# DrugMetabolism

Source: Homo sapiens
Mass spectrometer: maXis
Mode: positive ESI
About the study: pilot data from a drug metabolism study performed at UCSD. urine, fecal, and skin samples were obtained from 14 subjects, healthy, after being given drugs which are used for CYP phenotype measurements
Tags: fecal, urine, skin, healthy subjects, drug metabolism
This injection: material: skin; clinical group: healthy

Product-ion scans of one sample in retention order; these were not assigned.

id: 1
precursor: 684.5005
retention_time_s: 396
peak_list:
  99.0762: 19
  101.0922: 19
  108.0835: 44
  115.0724: 16
  117.0889: 100
  137.1030: 48
  157.1225: 10
  166.1240: 39
  173.1159: 18
  175.1320: 73
  195.1471: 21
  224.1713: 13
  233.1740: 40
  262.1977: 14
  291.2192: 28
  425.3086: 14
  505.3385: 11
  681.5607: 15

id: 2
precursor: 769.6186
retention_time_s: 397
peak_list:
  117.0898: 2
  166.1277: 3
  173.1151: 2
  175.1324: 2
  192.9766: 1
  193.0226: 1
  194.9898: 2
  229.0023: 1
  233.1767: 3
  260.2346: 1
  283.2661: 1
  284.2659: 2
  309.2772: 3
  411.3649: 2
  766.6929: 2
  767.4655: 2
  767.6064: 10
  769.6183: 100

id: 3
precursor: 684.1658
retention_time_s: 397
peak_list:
  87.0409: 36
  99.0783: 10
  101.0929: 22
  108.0811: 49
  115.0734: 20
  117.0882: 83
  137.1048: 44
  157.1201: 24
  166.1268: 32
  175.1315: 100
  195.1449: 16
  224.1699: 12
  233.1765: 52
  291.2185: 24
  429.2752: 10
  438.2932: 10
  505.3309: 10
  680.5688: 17

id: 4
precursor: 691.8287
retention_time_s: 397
peak_list:
  81.0273: 28
  87.0399: 33
  99.0780: 47
  108.0828: 54
  115.0725: 40
  117.0880: 100
  137.1048: 58
  157.1209: 25
  166.1260: 47
  175.1313: 67
  186.1239: 41
  195.1478: 35
  214.1317: 21
  215.1448: 32
  233.1763: 42
  273.1876: 25
  293.2043: 20
  505.3345: 30

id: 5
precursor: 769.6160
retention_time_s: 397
peak_list:
  117.0867: 3
  118.0918: 1
  121.0999: 1
  185.1189: 1
  195.0010: 2
  198.9940: 2
  243.2141: 2
  283.2659: 4
  284.2689: 3
  296.8866: 2
  309.2781: 2
  450.2982: 2
  554.5329: 2
  679.4429: 1
  765.6747: 4
  766.5884: 3
  767.6015: 17
  769.6149: 100

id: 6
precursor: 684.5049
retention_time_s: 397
peak_list:
  87.0396: 23
  99.0726: 12
  101.0920: 20
  108.0829: 100
  115.0726: 37
  117.0876: 85
  137.1045: 54
  157.1210: 17
  166.1282: 29
  175.1325: 85
  195.1479: 23
  204.1505: 16
  233.1747: 56
  234.1735: 13
  291.2149: 27
  367.2654: 12
  425.3115: 17
  681.5746: 18

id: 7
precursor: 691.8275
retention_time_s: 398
peak_list:
  87.0390: 17
  99.0765: 27
  108.0831: 76
  115.0716: 32
  117.0874: 100
  137.1037: 41
  157.1179: 34
  166.1282: 26
  175.1313: 45
  186.1233: 20
  195.1461: 34
  195.8062: 25
  215.1507: 24
  233.1744: 33
  235.1687: 18
  279.1989: 17
  291.2152: 17
  447.2966: 21

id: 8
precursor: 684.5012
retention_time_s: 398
peak_list:
  87.0399: 21
  99.0761: 18
  101.0927: 22
  108.0831: 53
  115.0716: 27
  117.0880: 89
  137.1033: 36
  157.1226: 16
  166.1256: 17
  175.1309: 100
  176.1387: 14
  195.1459: 12
  233.1738: 37
  291.2191: 10
  292.2248: 10
  367.2700: 10
  681.5544: 15
  682.5754: 9

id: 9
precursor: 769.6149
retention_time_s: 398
peak_list:
  99.0809: 1
  117.0880: 2
  175.1217: 2
  176.1310: 1
  180.9818: 2
  195.1522: 1
  209.8163: 2
  215.1497: 1
  283.2632: 3
  309.2762: 2
  765.6056: 2
  765.6697: 2
  766.6050: 2
  766.6862: 2
  766.7239: 1
  767.5902: 9
  767.6797: 2
  769.6161: 100

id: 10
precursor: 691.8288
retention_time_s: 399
peak_list:
  81.0253: 20
  99.0766: 38
  108.0826: 74
  115.0727: 46
  117.0890: 100
  137.1047: 41
  157.1205: 35
  166.1262: 39
  175.1314: 85
  186.1233: 25
  195.1472: 27
  215.1504: 38
  233.1748: 67
  273.1909: 41
  389.2501: 21
  447.2902: 21
  505.3389: 25
  621.4192: 22

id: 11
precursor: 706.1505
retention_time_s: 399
peak_list:
  101.0942: 10
  108.0814: 18
  115.0692: 9
  117.0868: 18
  137.1039: 12
  157.1188: 10
  175.1300: 19
  186.1222: 11
  233.1732: 15
  244.1632: 10
  262.1956: 10
  267.1761: 9
  283.2597: 25
  291.2167: 9
  313.1996: 8
  365.1371: 71
  366.1361: 13
  706.1505: 100

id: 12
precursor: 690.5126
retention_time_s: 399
peak_list:
  99.0753: 39
  108.0828: 66
  115.0717: 42
  117.0866: 97
  137.1043: 75
  166.1268: 57
  175.1297: 100
  195.1462: 40
  215.1462: 36
  233.1749: 46
  273.1895: 32
  291.2201: 35
  447.2956: 41
  563.3857: 30
  621.4127: 48
  686.7957: 38
  687.1291: 78
  687.4642: 63

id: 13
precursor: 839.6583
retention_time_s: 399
peak_list:
  117.0898: 2
  215.1416: 2
  262.1908: 2
  283.2622: 15
  284.2650: 3
  309.2762: 2
  310.2744: 2
  437.3174: 2
  505.3340: 2
  563.3826: 2
  617.4069: 2
  795.5526: 2
  833.4590: 2
  835.5812: 2
  835.7034: 5
  836.6891: 4
  837.5876: 2
  839.6539: 100

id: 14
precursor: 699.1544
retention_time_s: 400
peak_list:
  117.0889: 100
  157.1010: 55
  175.1301: 71
  186.1216: 82
  206.1397: 46
  233.1747: 77
  247.8313: 89
  267.1778: 45
  380.2420: 65
  409.2686: 86
  438.2896: 86
  467.3121: 55
  525.8538: 47
  563.3806: 52
  678.6027: 47
  696.1365: 77
  696.4667: 51
  696.6169: 71

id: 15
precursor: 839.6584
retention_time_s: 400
peak_list:
  87.0405: 2
  117.0894: 6
  157.1184: 2
  175.1316: 4
  265.1065: 2
  271.1782: 2
  283.2632: 16
  284.2673: 3
  295.2654: 2
  309.2829: 3
  331.2253: 2
  411.3595: 2
  524.3329: 2
  835.7064: 4
  836.7079: 2
  837.0663: 3
  837.6542: 3
  839.6583: 100

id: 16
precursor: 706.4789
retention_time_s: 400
peak_list:
  99.0771: 10
  108.0821: 13
  117.0876: 30
  118.0888: 7
  137.1037: 8
  175.1277: 17
  215.1425: 8
  232.1151: 6
  233.1756: 11
  283.2659: 23
  365.1376: 33
  366.1402: 17
  367.1446: 6
  425.3045: 7
  599.4292: 6
  703.5181: 6
  704.8249: 7
  706.4813: 100

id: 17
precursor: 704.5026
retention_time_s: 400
peak_list:
  101.0906: 24
  108.0835: 41
  117.0888: 49
  123.1154: 19
  137.1048: 53
  157.1201: 22
  175.1311: 100
  233.1696: 65
  283.2637: 65
  291.2175: 32
  365.1371: 79
  366.1404: 49
  429.2848: 21
  447.2928: 20
  554.8727: 27
  603.4093: 23
  638.9048: 20
  701.5298: 22

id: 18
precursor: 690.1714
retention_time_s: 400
peak_list:
  101.0918: 38
  108.0822: 93
  115.0735: 34
  117.0881: 88
  137.1058: 75
  157.1220: 54
  166.1277: 73
  175.1330: 100
  186.1248: 48
  195.1487: 39
  195.8020: 41
  215.1502: 64
  233.1755: 92
  447.2907: 43
  621.4158: 54
  686.8005: 44
  687.1354: 81
  687.4664: 65

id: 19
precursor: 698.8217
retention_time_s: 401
peak_list:
  101.0914: 28
  115.0716: 30
  117.0881: 100
  175.1313: 35
  244.1677: 30
  247.1572: 28
  247.8289: 63
  267.1772: 59
  285.8520: 30
  305.8727: 28
  342.2184: 31
  380.2533: 39
  438.2928: 34
  438.7897: 50
  467.3086: 67
  496.3229: 38
  696.1307: 31
  696.6111: 44

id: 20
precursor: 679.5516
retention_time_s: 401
peak_list:
  87.0424: 7
  99.0761: 6
  108.0822: 15
  115.0733: 9
  117.0886: 28
  137.1044: 9
  166.1264: 13
  175.1334: 22
  195.1459: 7
  233.1725: 11
  248.1588: 5
  273.1903: 5
  291.2178: 8
  337.1038: 20
  365.1359: 59
  366.1353: 8
  367.2642: 6
  679.5464: 100

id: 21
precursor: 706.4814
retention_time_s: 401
peak_list:
  87.0390: 7
  108.0848: 10
  117.0889: 13
  137.1036: 7
  166.1279: 5
  175.1324: 19
  186.1215: 5
  224.1627: 4
  233.1754: 5
  269.2460: 4
  283.2623: 19
  291.2186: 10
  365.1360: 22
  366.1392: 6
  379.2375: 5
  467.3090: 5
  679.4564: 5
  706.4819: 100

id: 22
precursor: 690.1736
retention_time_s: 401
peak_list:
  99.0769: 35
  101.0928: 27
  108.0822: 84
  115.0723: 26
  117.0884: 100
  137.1031: 63
  157.1219: 25
  166.1261: 58
  175.1309: 56
  195.1478: 28
  195.8041: 37
  215.1477: 44
  233.1765: 43
  273.1895: 28
  447.2972: 28
  686.8021: 30
  687.1314: 41
  687.4628: 40

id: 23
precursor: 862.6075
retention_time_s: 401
peak_list:
  115.0709: 9
  117.0870: 15
  175.1301: 14
  186.1205: 14
  244.1623: 14
  273.1859: 17
  309.2785: 30
  331.2315: 12
  505.3354: 11
  621.4174: 12
  679.4634: 12
  853.6047: 11
  858.5798: 12
  858.6727: 100
  859.0754: 21
  859.5916: 10
  859.6727: 45
  860.6769: 13

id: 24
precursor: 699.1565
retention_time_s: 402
peak_list:
  81.0267: 55
  117.0891: 89
  175.1305: 56
  186.1234: 100
  215.1453: 52
  233.1762: 65
  247.8300: 89
  248.1644: 57
  267.1769: 86
  273.1888: 58
  305.8719: 68
  380.2440: 63
  389.2558: 50
  438.2856: 55
  496.3312: 85
  679.4644: 53
  696.1289: 52
  696.4661: 61

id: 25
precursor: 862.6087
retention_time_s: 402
peak_list:
  99.0767: 19
  115.0733: 21
  175.1291: 30
  186.1229: 23
  215.1476: 26
  233.1766: 30
  244.1688: 30
  273.1891: 27
  302.2084: 35
  309.2803: 39
  447.3044: 20
  621.4172: 34
  858.5680: 23
  858.6699: 100
  859.0760: 28
  859.5779: 20
  859.6696: 63
  860.5850: 18

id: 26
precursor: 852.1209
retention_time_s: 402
peak_list:
  101.0926: 13
  115.0721: 15
  117.0874: 58
  137.1058: 22
  157.1247: 38
  159.1326: 12
  166.1259: 18
  175.1308: 62
  204.1522: 21
  229.1421: 12
  231.1529: 14
  233.1752: 48
  262.1956: 24
  273.1980: 15
  283.2619: 100
  291.2205: 30
  320.2393: 21
  349.2549: 15

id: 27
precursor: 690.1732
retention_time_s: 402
peak_list:
  99.0748: 30
  101.0930: 23
  108.0823: 95
  115.0718: 31
  117.0884: 100
  137.1046: 56
  157.1215: 31
  166.1275: 48
  175.1312: 79
  195.1483: 44
  195.8034: 32
  215.1491: 41
  233.1738: 50
  291.2157: 26
  389.2540: 23
  447.2958: 30
  505.3345: 32
  679.4544: 24

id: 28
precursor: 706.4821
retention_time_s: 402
peak_list:
  99.0760: 9
  101.0922: 6
  108.0814: 9
  115.0721: 7
  117.0873: 16
  137.1045: 12
  166.1297: 6
  175.1308: 16
  195.1510: 7
  233.1706: 7
  262.1978: 6
  269.2466: 7
  283.2644: 18
  365.1340: 19
  409.7681: 7
  447.2952: 9
  704.8367: 7
  706.4813: 100

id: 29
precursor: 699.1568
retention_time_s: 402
peak_list:
  99.0773: 48
  117.0876: 100
  157.1220: 54
  175.1319: 80
  186.1255: 58
  215.1471: 59
  233.1745: 69
  247.8282: 100
  267.1785: 63
  273.1892: 66
  380.2464: 40
  409.2668: 59
  438.2886: 91
  467.3093: 62
  525.3509: 41
  554.3719: 42
  563.3752: 40
  621.4157: 40

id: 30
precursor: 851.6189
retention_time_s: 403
peak_list:
  87.0392: 27
  99.0774: 18
  108.0826: 28
  115.0726: 23
  117.0869: 61
  137.1022: 29
  157.1202: 27
  166.1276: 34
  175.1299: 100
  200.1195: 17
  204.1512: 33
  233.1763: 58
  262.1944: 28
  283.2638: 92
  291.2173: 23
  349.2570: 23
  425.3183: 25
  542.3898: 17

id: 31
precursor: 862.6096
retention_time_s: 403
peak_list:
  99.0768: 35
  101.0921: 32
  117.0879: 25
  186.1231: 37
  215.1446: 57
  233.1762: 43
  244.1670: 26
  273.1870: 23
  302.2073: 35
  309.2793: 41
  389.2580: 25
  563.3736: 29
  621.4186: 23
  795.5494: 23
  858.5751: 27
  858.6694: 100
  859.0824: 42
  859.6721: 61

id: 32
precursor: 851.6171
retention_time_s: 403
peak_list:
  99.0783: 25
  101.0942: 28
  108.0828: 36
  115.0727: 32
  117.0883: 54
  137.1046: 27
  157.1201: 30
  166.1269: 43
  175.1312: 100
  195.1496: 23
  204.1531: 50
  233.1759: 96
  262.1980: 59
  283.2630: 46
  291.2155: 33
  320.2386: 26
  349.2599: 28
  541.3918: 21

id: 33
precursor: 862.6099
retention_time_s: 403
peak_list:
  117.0892: 56
  157.1215: 32
  175.1334: 47
  215.1444: 41
  233.1763: 36
  244.1667: 52
  273.1902: 53
  302.2069: 30
  309.2784: 40
  447.2919: 47
  505.3351: 36
  563.3753: 33
  621.4128: 39
  679.4589: 33
  858.5871: 48
  858.6744: 100
  859.0820: 41
  859.5680: 43

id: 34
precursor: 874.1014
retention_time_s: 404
peak_list:
  175.1303: 3
  233.1742: 2
  302.2039: 3
  309.2781: 5
  310.2757: 3
  563.3805: 4
  621.4053: 2
  679.4776: 2
  795.5515: 4
  869.6551: 3
  870.6677: 8
  871.1195: 9
  871.6370: 6
  871.6995: 5
  872.1328: 8
  872.1828: 2
  872.5952: 15
  874.1022: 100

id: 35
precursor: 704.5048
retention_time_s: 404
peak_list:
  87.0409: 15
  115.0698: 17
  117.0888: 51
  137.1014: 15
  157.1160: 17
  175.1323: 91
  213.1190: 17
  233.1766: 56
  247.8260: 16
  261.1382: 19
  267.1813: 16
  283.2628: 100
  284.2714: 21
  291.2163: 13
  365.1330: 23
  366.1380: 19
  409.2611: 15
  702.4796: 12

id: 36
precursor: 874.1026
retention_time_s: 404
peak_list:
  117.0874: 1
  157.1209: 3
  186.1214: 3
  233.1768: 2
  309.2780: 4
  418.2878: 2
  563.3728: 1
  621.4160: 3
  679.4514: 2
  795.5452: 2
  853.5884: 2
  870.6166: 2
  870.6727: 3
  871.1238: 9
  871.6262: 10
  871.6744: 6
  872.1287: 6
  874.1027: 100

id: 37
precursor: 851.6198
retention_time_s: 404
peak_list:
  87.0383: 28
  99.0743: 31
  108.0830: 34
  115.0740: 33
  117.0874: 100
  137.1029: 34
  157.1210: 28
  166.1266: 54
  175.1315: 80
  195.1471: 30
  204.1546: 53
  233.1741: 62
  262.1973: 52
  283.2614: 62
  291.2167: 78
  349.2580: 26
  367.2645: 21
  483.3578: 21

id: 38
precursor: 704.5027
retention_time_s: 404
peak_list:
  87.0398: 25
  99.0765: 26
  108.0844: 78
  115.0754: 29
  117.0863: 53
  157.1170: 31
  175.1314: 83
  195.1492: 28
  233.1724: 37
  283.2643: 89
  284.2748: 38
  291.2215: 28
  365.1377: 100
  380.2434: 30
  409.2643: 34
  438.2848: 26
  563.3771: 21
  679.4647: 21

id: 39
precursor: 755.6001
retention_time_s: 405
peak_list:
  183.2016: 2
  283.2643: 3
  297.1294: 2
  353.2478: 3
  398.3836: 3
  409.2756: 3
  466.3020: 2
  506.3390: 4
  563.3694: 3
  648.3984: 2
  751.5955: 3
  751.6649: 2
  752.5181: 3
  752.6157: 5
  753.5035: 4
  753.6057: 5
  753.6657: 3
  755.6000: 100

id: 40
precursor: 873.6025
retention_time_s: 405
peak_list:
  101.0927: 2
  186.1219: 2
  273.1855: 2
  302.2078: 3
  309.2769: 2
  389.2532: 2
  447.2978: 2
  621.4141: 3
  679.4548: 2
  737.5031: 2
  863.6165: 2
  869.6608: 2
  869.6931: 2
  870.6180: 2
  871.1243: 11
  871.6272: 13
  871.6835: 6
  873.6017: 100

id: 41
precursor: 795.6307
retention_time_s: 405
peak_list:
  117.0905: 3
  157.1179: 3
  175.1317: 4
  215.1431: 2
  227.1980: 3
  255.2330: 4
  283.2634: 27
  284.2655: 5
  309.2845: 4
  310.2870: 3
  467.3094: 2
  505.3310: 2
  791.6793: 3
  791.7323: 2
  793.4950: 2
  793.6085: 5
  793.6567: 4
  795.6311: 100

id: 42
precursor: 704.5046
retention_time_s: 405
peak_list:
  87.0408: 21
  99.0775: 15
  108.0828: 23
  117.0886: 47
  137.1036: 14
  157.1192: 21
  166.1263: 17
  174.0690: 19
  175.1308: 29
  233.1751: 26
  283.2621: 100
  284.2695: 23
  290.1538: 13
  365.1340: 46
  447.2992: 13
  467.3138: 12
  505.3337: 12
  679.4600: 14

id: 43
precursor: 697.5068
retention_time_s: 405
peak_list:
  99.0767: 64
  117.0882: 72
  175.1326: 48
  186.1251: 64
  247.8297: 66
  267.1796: 46
  273.1874: 59
  389.2507: 46
  409.2662: 78
  438.2895: 96
  447.2903: 58
  467.3044: 51
  496.3306: 100
  505.3347: 54
  525.3469: 47
  554.3691: 63
  679.4622: 46
  694.5620: 48

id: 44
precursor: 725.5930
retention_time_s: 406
peak_list:
  117.0882: 2
  175.1330: 2
  215.1466: 1
  283.2603: 4
  291.2212: 2
  397.3810: 2
  439.2007: 1
  439.2267: 1
  495.2722: 2
  551.3295: 2
  607.3995: 3
  608.3825: 1
  663.4492: 9
  664.4562: 4
  722.6533: 1
  722.9797: 1
  723.5709: 4
  725.5911: 100

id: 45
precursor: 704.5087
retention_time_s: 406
peak_list:
  99.0781: 24
  108.0819: 24
  115.0724: 38
  117.0861: 25
  137.1033: 18
  166.1252: 25
  175.1323: 68
  193.7708: 25
  233.1757: 43
  262.1972: 19
  283.2637: 100
  284.2676: 29
  305.8731: 17
  365.1399: 54
  409.2632: 14
  496.8310: 14
  701.5505: 16
  702.4995: 18

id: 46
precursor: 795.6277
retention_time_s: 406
peak_list:
  159.1317: 1
  175.1347: 2
  221.1400: 1
  227.1575: 2
  262.1917: 1
  271.2603: 2
  283.2637: 23
  284.2679: 8
  293.0982: 1
  309.2752: 4
  310.2844: 4
  609.4471: 1
  707.1481: 2
  791.5299: 2
  791.5850: 2
  791.6869: 4
  793.6149: 1
  795.6315: 100

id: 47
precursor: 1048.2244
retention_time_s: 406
peak_list:
  115.0721: 2
  157.1223: 2
  175.1330: 2
  302.2112: 2
  621.4174: 2
  679.4553: 3
  680.4651: 2
  737.5195: 3
  739.5077: 2
  795.5493: 3
  853.5833: 2
  854.5825: 2
  969.6595: 2
  1045.2504: 10
  1045.7571: 11
  1046.2548: 8
  1046.7166: 4
  1048.2271: 100

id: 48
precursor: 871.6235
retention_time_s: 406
peak_list:
  117.0890: 45
  157.1021: 33
  175.1313: 49
  233.1756: 24
  273.1875: 30
  309.2790: 26
  331.2384: 20
  447.3188: 22
  505.3369: 32
  563.3808: 27
  564.3804: 20
  679.4537: 59
  737.5058: 22
  738.5076: 33
  853.5902: 25
  868.6442: 33
  869.6545: 45
  871.6209: 100

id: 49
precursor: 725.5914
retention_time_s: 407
peak_list:
  108.0829: 1
  115.0728: 1
  117.0871: 3
  137.1034: 1
  175.1297: 1
  309.2761: 1
  495.2661: 2
  551.3367: 2
  552.3339: 2
  607.3780: 2
  608.3978: 1
  663.4559: 4
  664.4614: 3
  665.4574: 2
  706.1607: 1
  722.5653: 2
  723.5717: 3
  725.5902: 100

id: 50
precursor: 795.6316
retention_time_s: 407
peak_list:
  157.1263: 1
  227.1963: 3
  233.1755: 1
  247.8266: 1
  283.2654: 21
  284.2673: 4
  285.2714: 1
  323.0355: 1
  376.2310: 1
  441.2619: 1
  498.3354: 2
  524.4018: 1
  762.4258: 2
  791.6908: 2
  792.7013: 6
  793.5509: 1
  793.6224: 4
  795.6326: 100

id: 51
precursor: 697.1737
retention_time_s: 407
peak_list:
  175.1299: 58
  186.1214: 62
  215.1439: 88
  244.1668: 76
  267.1797: 64
  273.1902: 59
  305.8721: 73
  380.2459: 79
  389.2549: 69
  409.2663: 97
  438.2858: 81
  447.2914: 82
  467.3109: 87
  496.3312: 100
  505.3369: 78
  525.3524: 58
  563.3788: 71
  693.5632: 85

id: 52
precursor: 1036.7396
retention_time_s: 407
peak_list:
  99.0764: 50
  101.0914: 37
  117.0847: 40
  157.1178: 56
  175.1319: 57
  176.1341: 37
  215.1441: 58
  233.1730: 53
  244.1669: 41
  273.1874: 87
  302.2091: 49
  389.2513: 47
  621.4164: 57
  679.4610: 41
  737.5029: 100
  795.5441: 83
  853.5817: 53
  1033.2004: 46

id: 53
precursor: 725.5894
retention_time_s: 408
peak_list:
  117.0864: 1
  175.1319: 2
  233.1748: 1
  273.1823: 1
  283.2605: 1
  284.2663: 2
  327.0728: 1
  397.3829: 1
  411.3629: 2
  495.2679: 1
  607.3899: 1
  663.4525: 7
  664.4543: 3
  685.4352: 1
  722.6387: 1
  723.4823: 1
  723.5854: 3
  725.5888: 100

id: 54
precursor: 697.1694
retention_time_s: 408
peak_list:
  99.0751: 64
  117.0886: 76
  175.1350: 68
  215.1439: 47
  247.8303: 60
  273.1848: 62
  380.2463: 94
  389.2476: 68
  409.2622: 61
  438.2846: 100
  447.2924: 64
  467.3102: 71
  496.3290: 85
  496.8289: 44
  505.3377: 73
  525.3525: 48
  554.3715: 51
  693.5669: 49

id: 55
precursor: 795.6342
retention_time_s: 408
peak_list:
  99.0751: 2
  117.0836: 1
  227.2026: 4
  244.1687: 2
  283.2639: 21
  284.2720: 5
  309.2804: 2
  310.2838: 6
  333.3094: 1
  360.9699: 2
  408.7632: 1
  467.3131: 3
  487.9919: 2
  700.9867: 1
  791.6778: 3
  792.6692: 1
  793.6172: 2
  795.6335: 100

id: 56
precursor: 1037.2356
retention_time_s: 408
peak_list:
  115.0713: 42
  117.0882: 53
  157.1201: 42
  175.1304: 100
  186.1230: 69
  215.1472: 65
  233.1760: 82
  244.1664: 69
  273.1915: 94
  302.2101: 89
  389.2521: 50
  505.3429: 59
  563.3799: 42
  621.4257: 56
  679.4587: 84
  737.5030: 79
  795.5421: 97
  853.5812: 58

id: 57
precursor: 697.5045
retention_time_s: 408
peak_list:
  99.0768: 49
  117.0890: 64
  186.1241: 86
  215.1437: 53
  233.1750: 40
  244.1648: 54
  247.8297: 100
  248.1636: 36
  267.1770: 81
  273.1860: 51
  305.8712: 48
  380.2462: 45
  409.2674: 89
  438.2898: 77
  438.7898: 37
  467.3097: 74
  496.3253: 49
  496.8304: 47

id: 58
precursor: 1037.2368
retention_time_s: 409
peak_list:
  101.0930: 49
  117.0890: 100
  157.1187: 52
  175.1329: 53
  186.1231: 42
  215.1442: 58
  233.1738: 55
  244.1649: 66
  273.1885: 57
  302.2118: 46
  331.2299: 66
  505.3453: 42
  563.3900: 41
  621.4213: 43
  679.4601: 61
  795.5433: 56
  796.5453: 45
  911.6193: 48

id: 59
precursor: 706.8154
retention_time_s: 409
peak_list:
  99.0755: 12
  108.0824: 19
  115.0717: 12
  117.0880: 22
  137.1037: 9
  166.1265: 17
  175.1331: 32
  186.1234: 10
  233.1763: 25
  283.2620: 71
  284.2678: 16
  305.8680: 10
  325.2206: 10
  365.1356: 21
  505.3283: 8
  679.4579: 10
  704.5021: 12
  706.8152: 100

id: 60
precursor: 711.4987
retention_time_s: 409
peak_list:
  99.0770: 43
  108.0839: 48
  115.0697: 23
  117.0870: 100
  166.1242: 28
  175.1346: 53
  186.1229: 37
  195.1479: 26
  215.1474: 27
  233.1757: 31
  366.1357: 35
  367.1441: 23
  505.3343: 37
  563.3500: 22
  563.3737: 25
  621.4263: 24
  707.8184: 36
  708.5865: 25

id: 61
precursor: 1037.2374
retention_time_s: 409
peak_list:
  117.0887: 75
  175.1328: 100
  186.1220: 47
  215.1446: 47
  233.1740: 64
  244.1682: 70
  273.1882: 98
  302.2079: 78
  331.2294: 55
  447.3049: 58
  505.3469: 37
  563.3872: 39
  621.4135: 56
  679.4554: 46
  737.4984: 65
  795.5435: 48
  853.5882: 66
  911.6281: 37

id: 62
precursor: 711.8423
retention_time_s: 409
peak_list:
  108.0826: 80
  115.0722: 29
  117.0884: 57
  157.1206: 43
  175.1322: 100
  177.1170: 33
  186.1224: 32
  215.1517: 32
  227.1963: 35
  233.1698: 52
  291.2207: 29
  447.2928: 42
  448.3010: 31
  621.4215: 38
  622.4190: 31
  679.4575: 50
  709.5630: 31
  710.1254: 40

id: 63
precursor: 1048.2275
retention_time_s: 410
peak_list:
  117.0887: 2
  157.1192: 2
  273.1855: 2
  389.2473: 2
  447.2872: 3
  505.3254: 2
  621.4142: 4
  622.4221: 2
  679.4571: 2
  737.5015: 2
  795.5364: 2
  796.5551: 1
  853.5781: 2
  911.6219: 2
  1045.2422: 10
  1045.7496: 14
  1046.2540: 9
  1048.2256: 100

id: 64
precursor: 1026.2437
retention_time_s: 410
peak_list:
  99.0762: 19
  101.0922: 20
  108.0822: 20
  115.0715: 21
  117.0874: 77
  137.1066: 30
  157.1214: 34
  159.1362: 30
  166.1267: 39
  175.1306: 100
  204.1540: 25
  233.1743: 79
  234.1797: 19
  262.1961: 48
  291.2167: 45
  320.2387: 19
  407.2995: 19
  715.5150: 18

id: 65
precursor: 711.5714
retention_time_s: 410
peak_list:
  99.0749: 8
  108.0816: 5
  115.0721: 6
  117.0880: 5
  175.1298: 10
  215.1490: 5
  233.1696: 9
  259.8541: 4
  365.1291: 4
  447.2896: 6
  505.3400: 4
  563.3679: 5
  621.4194: 7
  622.4261: 4
  707.4844: 4
  707.8240: 5
  709.5983: 4
  711.5728: 100

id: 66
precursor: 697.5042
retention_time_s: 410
peak_list:
  175.1338: 58
  186.1253: 61
  233.1776: 48
  244.1674: 48
  247.8292: 61
  267.1768: 58
  380.2437: 49
  409.2664: 85
  409.7667: 54
  438.2873: 100
  467.3060: 78
  496.3325: 92
  496.8327: 48
  505.3352: 56
  525.3533: 43
  525.8558: 42
  621.4199: 41
  679.4568: 44

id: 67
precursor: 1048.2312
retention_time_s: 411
peak_list:
  117.0872: 2
  157.1202: 1
  206.1378: 2
  233.1774: 2
  273.1870: 2
  447.3012: 2
  679.4665: 3
  737.4986: 4
  795.5447: 2
  796.5519: 1
  853.5817: 3
  911.6246: 2
  969.6914: 2
  1043.7762: 2
  1045.2526: 10
  1045.7542: 11
  1046.2521: 12
  1048.2269: 100

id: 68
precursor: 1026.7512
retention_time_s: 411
peak_list:
  87.0406: 16
  99.0762: 17
  101.0916: 23
  108.0818: 37
  115.0714: 34
  117.0875: 61
  137.1044: 22
  157.1215: 29
  166.1254: 31
  175.1307: 100
  195.1493: 13
  204.1552: 15
  233.1743: 69
  262.1961: 25
  291.2167: 38
  309.2252: 10
  320.2407: 10
  349.2571: 20

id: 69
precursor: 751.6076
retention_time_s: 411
peak_list:
  81.0274: 5
  87.0394: 4
  117.0878: 17
  166.1285: 11
  175.1287: 7
  186.1260: 4
  227.2033: 8
  244.1675: 5
  255.2380: 6
  283.2650: 28
  284.2664: 9
  349.2670: 4
  563.3817: 7
  689.5928: 4
  748.6453: 7
  749.5073: 6
  749.5936: 7
  751.6053: 100

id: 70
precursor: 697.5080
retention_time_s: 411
peak_list:
  117.0880: 55
  157.1176: 36
  175.1315: 33
  186.1224: 48
  215.1495: 45
  244.1657: 33
  247.8304: 100
  380.2462: 46
  389.2567: 33
  409.2689: 75
  438.2889: 86
  438.7905: 77
  447.2938: 31
  467.3116: 55
  467.8110: 50
  496.3266: 45
  505.3398: 46
  525.3471: 37

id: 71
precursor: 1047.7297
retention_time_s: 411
peak_list:
  117.0893: 2
  215.1469: 2
  235.1634: 2
  244.1673: 3
  273.1923: 2
  389.2524: 2
  447.3019: 2
  505.3347: 3
  621.4225: 2
  737.5219: 1
  795.5380: 3
  853.5890: 2
  854.5822: 2
  911.6340: 2
  1043.2714: 2
  1045.2435: 14
  1045.7493: 13
  1047.7253: 100

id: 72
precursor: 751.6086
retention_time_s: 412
peak_list:
  99.0758: 4
  108.0826: 6
  115.0720: 5
  117.0888: 12
  137.1047: 5
  175.1272: 6
  195.1441: 7
  215.1459: 6
  235.1577: 5
  273.1953: 4
  283.2623: 18
  284.2675: 12
  285.2692: 4
  309.2713: 4
  407.3002: 4
  563.3682: 3
  749.6165: 4
  751.6044: 100

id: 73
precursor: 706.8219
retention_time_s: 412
peak_list:
  87.0397: 12
  99.0766: 9
  101.0891: 7
  115.0719: 8
  117.0879: 37
  137.1028: 8
  157.1196: 12
  166.1264: 8
  175.1316: 28
  186.1232: 12
  233.1759: 20
  283.2643: 70
  284.2649: 26
  365.1369: 16
  438.2874: 10
  525.3436: 6
  704.8310: 8
  706.8174: 100

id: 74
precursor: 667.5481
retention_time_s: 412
peak_list:
  117.0873: 4
  164.9820: 3
  177.1323: 3
  227.2031: 4
  284.2681: 4
  325.1980: 5
  368.1071: 4
  495.2649: 9
  552.3310: 7
  608.3954: 12
  613.4361: 3
  655.0821: 4
  664.4539: 15
  664.5828: 5
  664.6306: 4
  665.4567: 10
  665.5220: 4
  667.5468: 100
